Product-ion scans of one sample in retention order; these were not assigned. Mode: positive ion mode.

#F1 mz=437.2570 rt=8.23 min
102.062 132
109.108 395
121.071 260
123.084 300
133.110 189
135.116 146
145.104 205
165.085 141
180.110 209
242.179 127
253.139 130
254.140 134
277.146 143
291.193 141
303.124 282
346.184 130
349.272 184
364.183 182
375.270 128
375.291 200
376.295 141
377.264 132
401.255 168
419.272 266
419.285 209
420.258 132
420.278 193
437.259 999

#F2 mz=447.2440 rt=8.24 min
123.083 196
156.077 189
207.141 189
221.126 320
261.146 245
277.146 204
290.195 274
309.169 201
319.201 300
331.225 186
359.221 201
359.257 517
359.273 243
360.269 253
361.163 277
366.281 248
385.274 247
387.214 679
388.238 213
389.196 387
389.229 999
389.246 313
389.274 211
401.269 210
407.183 213
429.246 256
429.265 329
429.282 295

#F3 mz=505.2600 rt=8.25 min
133.106 494
159.115 372
163.114 361
236.099 315
248.135 355
249.145 590
251.127 441
291.130 384
291.163 355
294.143 350
294.216 549
307.170 498
319.222 389
320.231 361
335.227 441
390.253 355
391.209 389
403.292 487
417.263 459
417.297 999
418.211 321
418.306 372
443.316 538
445.257 451
445.271 557
447.276 921
487.301 720
487.325 389

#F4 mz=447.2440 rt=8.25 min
95.088 214
123.082 542
142.161 178
193.083 198
203.146 247
205.129 266
219.106 198
233.134 175
251.123 204
251.163 191
265.141 188
292.185 253
293.188 185
319.193 448
322.224 182
359.251 513
359.268 269
360.257 613
385.277 261
386.266 344
388.210 315
389.187 295
389.233 999
407.241 302
429.258 513
429.279 535
430.258 435
430.275 389

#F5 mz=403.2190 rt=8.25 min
105.068 451
107.090 849
119.088 668
123.080 601
123.118 460
187.093 495
193.088 486
195.073 531
207.096 610
233.118 451
233.159 507
249.160 734
265.148 706
276.166 513
277.155 583
308.182 495
315.238 628
322.220 495
345.204 513
363.187 902
363.208 554
367.239 486
385.210 698
385.232 999
385.257 689
386.232 515
386.245 708
386.264 698

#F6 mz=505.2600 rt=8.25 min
123.085 94
135.120 62
153.096 68
175.089 55
177.092 58
206.163 67
279.159 79
293.181 54
294.214 58
295.153 62
305.271 51
317.210 64
325.170 65
335.225 75
354.294 48
406.716 60
417.276 112
417.299 89
418.294 73
434.675 72
445.256 116
446.298 79
449.254 59
463.287 53
465.221 50
487.280 110
487.302 85
505.254 999

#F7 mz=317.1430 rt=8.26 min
79.050 215
107.087 419
117.044 199
117.076 331
121.070 276
121.093 381
121.106 265
131.086 182
133.111 486
135.088 464
145.011 188
147.120 226
156.091 226
161.101 210
161.119 348
164.112 221
191.133 193
191.156 237
194.125 193
202.164 359
205.192 486
228.184 248
231.116 199
235.122 215
246.221 323
247.131 221
261.115 999
301.147 259

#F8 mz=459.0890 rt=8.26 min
84.046 31
85.031 58
100.113 39
102.056 25
123.082 32
130.050 917
131.053 53
171.102 34
188.107 128
189.108 28
191.082 30
212.128 999
213.126 38
213.137 47
233.111 89
272.170 32
314.006 550
315.010 59
360.007 77
371.248 35
387.227 52
395.170 27
397.285 57
399.330 26
401.230 49
441.220 35
441.262 33
441.277 26

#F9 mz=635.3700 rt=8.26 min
123.076 417
166.091 394
172.117 401
191.068 352
207.071 415
237.179 485
335.120 352
342.166 500
350.231 487
364.198 359
413.131 338
417.271 577
430.263 394
435.213 331
468.219 359
505.309 501
512.961 429
529.354 394
555.334 429
561.374 999
589.380 366
591.418 408
599.424 753
617.279 443
617.372 830
618.372 406
618.397 425
626.872 359

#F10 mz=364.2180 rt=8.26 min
105.068 105
107.084 134
109.065 163
111.090 118
121.102 113
123.083 118
127.074 323
127.081 154
137.099 94
138.098 123
145.106 81
151.097 84
160.093 82
160.123 104
165.090 88
167.109 88
177.131 127
208.095 105
219.140 139
220.172 999
224.147 118
237.174 113
246.143 138
247.180 84
290.175 116
306.221 89
346.242 811
347.214 93

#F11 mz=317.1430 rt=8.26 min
109.978 547
111.083 643
131.088 392
134.098 382
136.119 443
145.103 339
163.111 451
164.107 347
175.112 391
175.117 999
179.089 998
188.101 356
190.122 582
190.169 443
191.161 373
200.146 425
206.130 425
227.141 339
239.108 391
261.114 781
262.049 443
263.131 365
272.210 469
275.175 599
299.180 347
301.191 634
302.182 391
303.270 425

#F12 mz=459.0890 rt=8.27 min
100.109 38
100.115 51
123.082 28
130.050 862
173.137 40
188.097 39
188.109 107
193.125 27
212.129 999
213.132 55
213.143 95
215.157 57
233.102 33
233.114 39
249.110 28
255.193 38
288.220 33
314.005 584
315.010 47
360.008 54
360.020 38
370.685 41
371.231 33
371.245 32
397.235 28
401.228 47
419.221 30
442.349 34

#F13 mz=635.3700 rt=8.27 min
112.111 433
132.081 415
179.127 389
242.154 407
256.166 362
298.181 671
307.165 459
341.195 504
362.174 362
367.211 565
368.745 389
399.191 451
408.166 486
413.126 424
415.246 389
418.230 999
439.156 415
447.292 451
457.311 557
467.302 424
476.297 389
481.255 739
482.226 371
494.795 398
514.352 389
577.378 371
591.411 415
618.359 848

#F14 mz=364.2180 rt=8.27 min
93.073 147
95.086 121
109.099 133
123.085 120
127.074 238
127.083 119
133.103 176
135.082 123
145.102 145
161.139 255
164.069 128
171.112 145
180.108 128
193.117 112
203.152 156
220.173 999
235.133 231
246.156 110
247.132 191
254.173 119
290.172 126
291.197 156
307.152 176
321.251 321
346.239 453
347.142 156
347.252 202
364.217 341

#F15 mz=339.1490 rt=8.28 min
77.042 540
105.072 770
107.054 606
112.116 611
119.090 933
123.117 999
133.097 655
138.099 688
142.090 955
144.064 770
145.102 753
151.117 573
166.090 655
168.147 589
181.094 606
187.120 557
193.059 753
198.128 720
202.135 917
204.159 622
211.074 704
222.133 655
240.190 884
253.139 622
257.203 589
264.148 851
279.167 753
321.178 606

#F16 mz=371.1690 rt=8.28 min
105.070 111
107.086 280
119.089 303
127.122 173
159.086 116
161.102 223
161.134 145
185.138 122
188.155 111
195.096 109
196.100 127
209.117 194
213.132 116
221.112 176
239.132 132
266.158 129
270.162 122
283.130 119
289.146 184
289.164 238
294.241 256
311.202 215
312.229 436
315.143 124
331.192 116
335.224 999
353.254 168
371.165 142

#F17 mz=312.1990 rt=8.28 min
91.053 22
109.065 488
110.070 25
133.102 26
134.099 42
230.155 999
231.159 113

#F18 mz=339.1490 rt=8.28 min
77.037 435
91.060 413
95.090 511
98.987 662
107.092 641
109.102 630
119.085 500
121.099 467
125.099 587
127.076 424
133.107 565
135.121 532
137.092 435
137.129 478
147.087 706
149.100 521
163.119 532
171.111 467
177.095 999
177.126 467
195.110 554
209.109 680
211.145 749
226.122 413
251.131 576
251.142 543
261.095 956
264.168 435

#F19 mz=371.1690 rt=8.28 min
89.065 100
91.053 103
93.069 203
109.065 105
117.066 110
119.085 141
121.095 114
121.104 167
134.103 195
163.119 100
189.127 100
199.141 130
217.120 203
221.113 169
221.124 170
222.126 155
233.155 105
245.144 107
276.240 119
290.167 117
294.250 445
297.158 136
311.205 234
315.155 122
335.204 195
335.220 999
336.223 262
336.240 185

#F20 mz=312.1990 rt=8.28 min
109.066 443
133.101 34
134.097 37
230.154 999
231.157 111

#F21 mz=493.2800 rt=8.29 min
123.082 71
143.134 42
149.108 35
179.102 47
221.080 40
237.117 42
249.157 40
267.131 34
279.159 38
293.182 34
307.201 66
321.162 36
361.239 34
369.286 54
371.281 40
393.203 36
396.232 40
405.309 46
431.273 48
432.361 44
433.274 115
434.269 42
435.266 117
455.785 57
475.273 51
475.308 105
476.298 45
493.274 999

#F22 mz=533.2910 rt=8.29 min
112.112 500
123.075 285
135.118 283
146.095 278
166.098 256
196.116 279
240.168 256
253.117 398
261.156 340
277.235 283
280.172 248
291.156 261
315.166 332
321.174 274
358.179 283
363.182 256
409.747 283
435.297 287
445.298 256
446.298 265
471.310 299
473.254 358
475.274 279
515.292 999
515.313 408
515.346 281
515.366 262
516.300 312

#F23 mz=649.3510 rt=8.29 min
112.119 77
166.099 149
177.117 75
210.150 229
231.155 223
259.143 257
264.161 79
267.176 75
282.115 94
310.189 120
333.186 88
363.236 117
395.195 91
409.181 82
416.245 108
441.289 87
458.281 82
497.264 78
536.277 81
570.381 101
575.357 81
590.340 90
594.261 92
594.356 79
628.797 165
631.425 148
632.402 126
649.343 999

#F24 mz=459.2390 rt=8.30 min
95.091 72
109.067 103
113.068 117
123.088 106
123.121 59
161.100 73
303.157 58
319.139 999
320.140 119
359.183 88
364.724 78
397.272 59
399.215 71
400.234 123
401.236 81
401.247 99
401.262 59
402.247 83
402.270 86
419.242 112
419.300 80
441.236 57
441.254 76
441.268 144
441.310 115
442.286 69
442.299 127
444.211 58

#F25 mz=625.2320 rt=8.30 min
115.074 174
116.088 116
123.081 95
175.122 97
281.103 628
292.210 170
319.178 109
367.137 999
368.145 319
375.230 103
394.237 225
416.738 124
453.160 309
453.178 998
457.165 109
458.272 113
483.131 248
517.300 166
519.265 97
539.207 858
539.229 342
539.851 128
540.216 296
566.284 210
581.388 99
607.348 139
608.304 128
608.376 109

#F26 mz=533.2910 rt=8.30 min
113.120 321
125.059 398
137.098 377
173.134 335
191.105 587
223.095 386
293.225 405
309.167 412
374.248 755
379.186 419
388.221 517
388.251 377
400.196 517
403.297 531
405.259 377
409.272 331
425.202 363
446.300 454
463.301 419
475.274 328
483.806 426
488.821 321
515.218 370
515.290 999
515.318 923
515.342 875
516.333 993
516.359 377

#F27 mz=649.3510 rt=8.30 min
86.096 58
93.079 43
125.026 61
146.061 71
210.149 125
222.119 42
231.153 82
259.145 266
275.138 67
321.157 89
355.213 51
382.071 56
393.161 49
405.284 49
409.284 52
432.199 41
441.314 55
447.227 51
475.232 51
528.362 49
553.362 49
587.311 56
608.400 45
631.385 89
631.410 46
631.467 63
633.102 54
649.353 999

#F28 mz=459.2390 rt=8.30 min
109.066 79
121.099 73
152.119 106
163.075 91
187.160 64
198.147 76
221.132 66
251.168 66
261.144 88
276.198 62
289.163 93
300.256 79
319.135 999
320.140 217
345.167 76
357.241 95
361.252 95
371.233 83
371.258 78
372.299 61
387.108 71
390.282 73
401.254 403
413.239 70
441.215 70
441.257 130
442.264 105
443.358 71

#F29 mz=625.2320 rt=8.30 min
123.084 141
190.164 211
245.205 145
252.205 143
263.173 136
264.163 211
277.187 131
281.101 350
281.112 127
296.212 124
347.221 189
349.169 179
365.195 126
367.142 999
398.317 128
410.215 245
427.338 218
451.232 141
453.173 208
479.788 141
527.359 199
539.208 579
540.214 325
545.039 221
553.761 218
607.407 216
608.349 252
608.406 143

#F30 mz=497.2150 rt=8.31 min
110.033 285
123.039 59
123.049 37
160.130 40
180.096 48
194.163 23
196.144 21
201.136 54
209.079 38
209.126 23
210.088 999
211.092 97
211.139 40
219.151 22
233.190 24
290.192 23
309.128 112
309.140 40
310.138 25
310.152 35
311.139 36
311.152 149
335.229 21
367.251 24
408.227 24
415.310 21
457.210 28
480.303 25

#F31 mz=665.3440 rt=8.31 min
97.070 60
118.068 75
146.062 914
146.073 157
224.199 109
224.210 85
228.149 57
233.095 999
234.100 109
250.098 52
282.113 70
282.127 87
295.100 170
301.706 75
323.136 58
369.146 77
396.167 55
397.137 127
414.163 169
414.176 156
415.178 60
453.131 54
456.299 53
464.831 48
567.345 66
607.284 57
647.412 174
661.406 82

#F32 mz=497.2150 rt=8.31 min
110.037 370
123.046 150
123.080 31
124.047 47
135.081 34
138.098 30
165.135 70
202.087 27
209.079 35
210.088 999
211.092 67
255.122 63
277.191 44
281.695 31
309.135 180
311.152 180
332.147 27
341.237 27
369.198 31
369.260 35
379.729 41
383.264 31
397.181 57
397.198 41
447.280 32
456.270 32
457.231 69
462.281 52

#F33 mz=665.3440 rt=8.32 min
118.073 149
146.060 999
146.071 186
147.059 116
215.092 123
224.201 139
224.210 142
226.189 156
233.101 980
234.094 144
239.124 167
273.950 121
346.712 116
388.233 121
414.162 304
414.177 224
415.169 154
470.385 146
481.306 178
550.345 158
558.227 134
573.318 156
574.366 127
586.306 184
605.316 169
629.698 114
647.385 125
648.394 136

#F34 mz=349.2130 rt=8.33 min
121.077 24
135.118 27
149.071 315
150.117 49
163.131 26
168.075 29
178.143 34
178.153 41
179.150 28
190.165 38
204.169 46
205.134 574
206.133 30
206.142 59
221.164 30
229.182 28
233.167 51
234.171 30
281.156 27
285.232 64
303.227 34
303.251 163
304.250 50
304.265 28
313.228 78
331.239 999
332.241 189
332.255 67

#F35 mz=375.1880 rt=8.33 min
93.071 264
107.086 350
109.066 314
119.085 425
121.102 233
123.083 521
138.097 260
149.100 251
161.096 407
180.053 233
191.152 233
221.111 280
237.107 523
237.119 367
239.178 246
247.133 278
277.177 237
280.143 260
293.178 287
301.131 264
305.180 300
317.171 999
335.190 251
335.254 219
339.239 246
357.203 716
357.242 251
358.239 251

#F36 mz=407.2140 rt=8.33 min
93.074 251
111.079 346
123.081 398
135.115 275
137.097 440
138.091 243
149.137 223
170.123 438
187.152 219
193.081 251
197.200 243
221.116 243
224.137 215
226.049 219
247.139 262
253.144 489
263.141 291
293.176 283
301.280 275
309.212 247
321.223 227
347.220 999
349.231 486
363.257 306
366.184 239
389.273 995
390.244 314
390.272 459

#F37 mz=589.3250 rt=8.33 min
101.050 500
112.115 602
123.082 602
179.974 692
207.147 783
217.162 522
223.156 489
291.197 477
312.094 511
387.319 477
393.189 761
418.189 522
419.171 572
436.213 511
447.142 670
463.294 545
484.297 533
487.494 579
490.267 726
492.282 545
502.304 454
525.298 454
531.260 755
540.809 761
542.309 560
571.248 488
572.357 655
572.408 999

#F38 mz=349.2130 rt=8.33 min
121.077 52
149.071 345
150.076 29
177.139 34
178.149 73
190.160 27
204.165 59
205.134 424
206.136 37
217.142 20
233.166 45
234.171 28
285.231 33
303.244 218
304.251 52
313.230 44
331.238 999
332.240 135
332.256 49

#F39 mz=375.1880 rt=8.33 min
111.040 158
145.102 137
149.072 137
149.103 143
161.138 154
177.096 147
177.129 174
187.161 168
201.130 165
217.123 179
235.100 137
235.127 165
237.108 152
237.134 226
247.167 274
275.169 220
276.151 158
301.171 180
315.208 276
317.179 999
317.206 405
329.217 137
332.203 165
334.204 229
335.211 133
335.227 217
357.201 383
358.233 143

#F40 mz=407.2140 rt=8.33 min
121.103 412
123.081 999
133.088 363
133.099 342
137.099 353
195.107 401
204.147 326
220.142 283
221.117 417
235.134 342
237.119 347
237.150 599
251.128 732
261.185 283
263.192 305
292.137 342
293.271 519
307.170 315
310.196 299
319.233 328
319.258 358
326.221 780
349.238 956
367.155 326
389.222 453
389.241 636
389.266 793
391.295 315

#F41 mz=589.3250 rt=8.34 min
109.107 410
114.060 290
123.090 405
125.101 312
161.130 279
167.070 284
222.132 290
295.129 279
341.232 290
375.223 301
388.193 328
396.065 355
396.223 394
398.897 323
415.250 347
427.272 274
428.268 399
444.249 487
474.304 345
485.345 410
512.181 328
529.255 292
545.266 284
545.300 454
571.320 443
572.323 999
572.378 514
581.327 399

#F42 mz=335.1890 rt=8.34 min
95.083 71
107.064 102
107.084 278
109.060 77
119.087 138
123.045 72
125.068 99
133.072 90
152.158 75
154.138 95
159.116 92
159.128 80
189.098 101
191.151 109
200.134 106
217.113 386
217.124 938
218.123 191
235.960 999
236.944 872
252.146 72
253.969 275
262.127 85
275.161 898
277.148 109
277.178 87
317.212 82
335.187 104

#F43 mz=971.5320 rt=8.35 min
73.033 25
203.186 33
305.085 33
323.098 27
405.353 141
423.364 999
424.368 208
451.359 85
452.383 26
469.369 450
470.378 66
487.383 25
581.381 283
582.384 99
599.395 92
600.407 21
627.396 28
628.404 37
633.431 31
645.397 32
825.472 45
826.470 106
971.527 82

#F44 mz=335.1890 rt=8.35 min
93.068 121
107.083 164
109.063 151
111.048 215
111.079 124
112.117 137
117.077 139
119.089 165
123.081 233
137.118 116
161.138 228
165.175 121
178.132 134
185.133 126
186.128 132
189.133 205
192.142 132
217.123 997
218.120 217
235.958 999
236.945 937
253.968 215
254.122 191
261.139 205
275.157 245
275.168 327
277.173 185
335.184 554

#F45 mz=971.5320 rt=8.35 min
129.056 63
163.062 130
217.196 33
287.076 35
309.107 46
309.120 44
405.352 239
405.377 33
419.247 31
421.233 46
423.363 999
424.368 322
424.387 68
451.355 150
452.353 39
469.369 409
470.376 89
487.385 36
581.375 112
581.399 108
582.390 183
599.398 133
645.390 40
645.418 62
825.473 77
826.456 89
955.547 32
971.522 99

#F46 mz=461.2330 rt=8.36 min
123.087 381
133.093 327
137.098 392
162.098 393
163.114 413
193.083 349
203.185 338
208.152 321
219.138 376
221.158 343
227.102 443
237.123 405
261.141 509
346.215 343
373.230 707
373.253 396
373.269 589
374.277 354
399.287 999
402.210 409
402.224 331
403.260 885
404.272 532
415.282 459
426.756 343
443.214 410
443.281 820
444.290 959

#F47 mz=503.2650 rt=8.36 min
333.191 382
349.216 322
361.193 318
363.170 999
379.764 281
443.243 273
445.256 362
445.272 782
445.302 310

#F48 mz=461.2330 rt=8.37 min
135.082 476
153.061 310
159.127 300
223.106 367
228.181 501
241.156 449
247.129 310
276.163 359
277.146 393
282.166 393
319.191 418
328.253 636
359.255 413
373.268 646
373.287 408
379.131 341
402.232 346
403.210 331
403.242 718
415.241 326
415.285 413
416.266 294
420.210 569
421.261 372
434.249 393
443.250 330
443.285 999
444.273 532

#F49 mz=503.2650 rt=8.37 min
83.093 682
109.103 356
315.711 361
325.185 485
363.176 781
374.237 537
415.238 365
443.246 999
445.236 435
445.289 603
463.236 450
477.811 480
485.317 423
486.293 396

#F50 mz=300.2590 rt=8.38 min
57.068 36
58.063 49
58.069 67
85.102 56
95.084 36
104.072 999
121.114 32
133.099 50
137.100 60
146.093 49
149.046 40
159.121 34
160.111 36
161.056 34
171.123 80
174.100 87
176.107 44
180.091 50
199.115 60
200.129 109
204.099 34
213.172 36
217.167 37
219.115 35
242.190 51
255.110 57
258.118 50
272.201 38

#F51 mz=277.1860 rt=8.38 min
77.041 332
79.053 483
79.059 201
83.089 159
91.053 999
91.060 434
93.066 599
93.074 480
95.051 356
95.089 385
105.067 663
105.074 414
107.086 376
109.101 219
111.078 156
119.085 714
121.103 404
133.102 440
133.110 172
137.100 569
145.103 298
147.113 211
147.122 323
149.134 366
151.084 190
165.130 299
201.041 202
203.085 245

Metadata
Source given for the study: cover crops
Preparation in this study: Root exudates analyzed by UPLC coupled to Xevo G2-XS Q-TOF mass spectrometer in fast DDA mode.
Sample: material: root exudate
Project: CoverCrop RootExudates LCMS/MS DDA
MassIVE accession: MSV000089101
